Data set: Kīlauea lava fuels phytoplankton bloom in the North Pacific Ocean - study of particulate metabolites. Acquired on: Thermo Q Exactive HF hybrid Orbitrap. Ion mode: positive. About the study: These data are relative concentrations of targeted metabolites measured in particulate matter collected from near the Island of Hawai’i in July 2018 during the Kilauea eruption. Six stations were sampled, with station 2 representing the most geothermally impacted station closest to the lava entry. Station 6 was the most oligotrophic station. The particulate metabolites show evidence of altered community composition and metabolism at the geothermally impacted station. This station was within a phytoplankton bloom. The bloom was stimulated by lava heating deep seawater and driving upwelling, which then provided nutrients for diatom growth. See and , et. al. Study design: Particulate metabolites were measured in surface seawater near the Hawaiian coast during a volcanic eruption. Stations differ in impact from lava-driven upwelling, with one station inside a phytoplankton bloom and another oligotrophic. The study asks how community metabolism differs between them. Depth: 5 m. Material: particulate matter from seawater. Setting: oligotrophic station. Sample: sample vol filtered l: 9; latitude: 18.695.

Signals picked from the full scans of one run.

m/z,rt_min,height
101.0256,0.52,1.7e5
149.9405,0.53,8.4e5
200.9724,0.53,7.7e5
172.9772,0.53,7.7e5
159.9693,0.53,7.3e5
141.0510,0.53,7.2e5
111.9688,0.53,6.0e5
111.0921,0.53,4.1e5
156.9662,0.53,3.5e5
90.9483,0.53,3.4e5
114.9645,0.53,2.4e5
109.0765,0.53,2.2e5
136.0619,0.53,2.1e5
97.9693,0.53,1.5e5
159.9620,0.53,1.5e5
112.0874,0.53,1.3e5
151.0979,0.53,1.2e5
135.9455,0.53,1.1e5
99.0128,0.53,1.0e5
189.9799,0.53,7.6e4
192.0620,0.53,7.6e4
294.8631,0.53,7.4e4
202.9513,0.53,6.8e4
331.9163,0.53,6.2e4
188.5635,0.53,6.1e4
237.0752,0.53,5.7e4
154.0976,0.53,5.4e4
293.8552,0.53,4.9e4
146.0194,0.53,4.8e4
275.8891,0.53,4.5e4
177.9561,0.53,3.8e4
137.9876,0.53,7.2e5
114.9719,0.53,6.7e5
122.0195,0.53,4.8e5
165.9830,0.53,3.9e5
189.9592,0.53,3.8e5
146.9614,0.53,2.8e5
96.9615,0.53,2.7e5
152.9950,0.53,2.6e5
132.0038,0.53,2.2e5
166.9432,0.53,1.6e5
196.0481,0.53,1.6e5
354.0334,0.53,1.4e5
178.1227,0.53,1.3e5
107.9509,0.53,1.3e5
169.9978,0.53,1.3e5
126.9557,0.53,1.2e5
191.9563,0.53,1.2e5
214.0038,0.53,1.2e5
184.9611,0.53,8.9e4
97.0766,0.53,7.7e4
207.9252,0.53,7.6e4
236.9388,0.53,7.5e4
98.9847,0.53,6.5e4
303.8840,0.53,5.4e4
127.9669,0.53,5.3e4
144.0237,0.53,4.5e4
166.9832,0.53,4.1e4
103.0871,0.53,3.8e4
111.9848,0.54,2.7e5
227.9829,0.54,2.5e5
213.9831,0.54,2.1e5
204.9670,0.54,1.2e5
216.0965,0.54,1.1e5
217.9540,0.54,6.9e4
196.0170,0.54,6.4e4
104.0711,0.54,5.2e4
168.9403,0.54,5.1e4
125.9613,0.54,6.5e4
293.9996,0.54,5.9e4
182.1361,0.54,5.8e4
98.0606,0.54,5.8e4
146.0387,0.54,5.4e4
107.0496,0.54,3.9e4
433.0297,0.54,3.8e4
127.0869,0.54,3.3e4
122.0195,0.55,4.3e5
150.0143,0.55,4.3e5
108.0217,0.55,6.9e4
222.1127,0.55,6.8e4
117.5497,0.55,3.4e4
445.1204,0.55,3.3e4
163.0755,0.55,3.3e4
96.0030,0.55,4.0e5
113.0601,0.55,3.8e5
130.0864,0.55,1.8e5
184.0031,0.55,1.2e5
198.0107,0.55,9.8e4
339.0690,0.55,8.4e4
215.9801,0.55,7.8e4
167.9821,0.55,5.6e4
104.0266,0.55,4.5e4
171.1017,0.55,3.9e4
156.1020,0.55,3.6e4
194.9383,0.55,3.6e4
144.1020,0.55,3.6e4
279.1595,0.55,3.5e4
129.0912,0.56,5.4e5
101.0602,0.56,5.2e5
94.0657,0.56,4.2e5
173.0303,0.56,3.5e5
97.0289,0.56,3.4e5
114.0917,0.56,3.2e5
136.0217,0.56,2.6e5
100.1126,0.56,2.5e5
231.1164,0.56,1.8e5
210.0585,0.56,1.8e5
139.0755,0.56,1.4e5
125.0600,0.56,1.4e5
153.1275,0.56,1.3e5
127.1120,0.56,1.1e5
260.9539,0.56,1.1e5
116.0709,0.56,1.0e5
174.9947,0.56,9.8e4
216.0544,0.56,7.7e4
121.1015,0.56,7.7e4
111.5412,0.56,5.8e4
168.9607,0.56,5.1e4
200.0077,0.56,3.5e4
128.1072,0.56,3.4e4
193.0385,0.56,3.3e4
115.0757,0.57,7.2e5
102.0918,0.57,5.7e5
108.0448,0.57,4.4e5
97.0653,0.57,4.1e5
176.0135,0.57,4.0e5
143.1068,0.57,3.7e5
95.0190,0.57,3.5e5
139.1118,0.57,3.2e5
111.0808,0.57,3.0e5
127.0756,0.57,2.6e5
113.0965,0.57,2.3e5
95.0861,0.57,2.0e5
111.0444,0.57,1.3e5
157.1225,0.57,1.2e5
122.0370,0.57,9.1e4
126.9826,0.57,8.0e4
237.9380,0.57,7.9e4
135.0442,0.57,7.8e4
97.0081,0.57,6.9e4
185.1537,0.57,6.5e4
157.0860,0.57,5.9e4
137.0962,0.57,5.6e4
149.0598,0.57,5.5e4
114.0553,0.57,4.9e4
105.0703,0.57,4.2e4
198.0011,0.57,4.1e4
151.0755,0.57,4.1e4
148.0186,0.57,7.5e5
102.0135,0.57,4.6e5
171.0346,0.57,3.0e5
122.0603,0.57,2.9e5
199.0296,0.57,2.4e5
125.0963,0.57,2.3e5
138.4801,0.58,4.1e5
161.0144,0.58,8.1e5
184.0304,0.58,7.5e5
274.4603,0.59,8.2e5
188.9866,0.59,7.6e5
208.0395,0.59,7.4e5
105.4925,0.59,8.4e5
261.4616,0.59,7.8e5
104.9083,0.59,7.8e5
316.6109,0.59,7.1e5
140.5338,0.59,6.8e5
181.0718,0.60,8.7e5
103.5512,0.60,8.7e5
287.9663,0.60,7.9e5
199.4781,0.60,8.1e5
292.6250,0.60,8.0e5
433.9333,0.60,6.8e5
373.2492,0.60,6.4e5
114.5588,0.60,6.3e5
98.5507,0.61,8.8e5
231.9926,0.61,8.8e5
270.9545,0.61,8.5e5
164.4918,0.61,8.4e5
351.9116,0.61,8.4e5
413.8986,0.61,8.3e5
263.9339,0.61,7.8e5
327.9765,0.61,7.8e5
315.4778,0.61,7.4e5
186.4971,0.61,7.2e5
300.4415,0.61,7.0e5
284.0039,0.61,7.0e5
102.5328,0.61,6.9e5
310.4413,0.61,6.8e5
91.0196,0.61,6.7e5
206.0115,0.61,5.3e5
454.3801,0.61,8.6e5
239.9813,0.61,8.4e5
262.9657,0.61,8.1e5
173.4971,0.61,8.0e5
173.9903,0.61,7.8e5
242.4708,0.61,7.6e5
178.0151,0.61,7.5e5
306.9389,0.61,7.3e5
145.4889,0.61,7.2e5
308.4299,0.61,6.9e5
327.2786,0.61,6.7e5
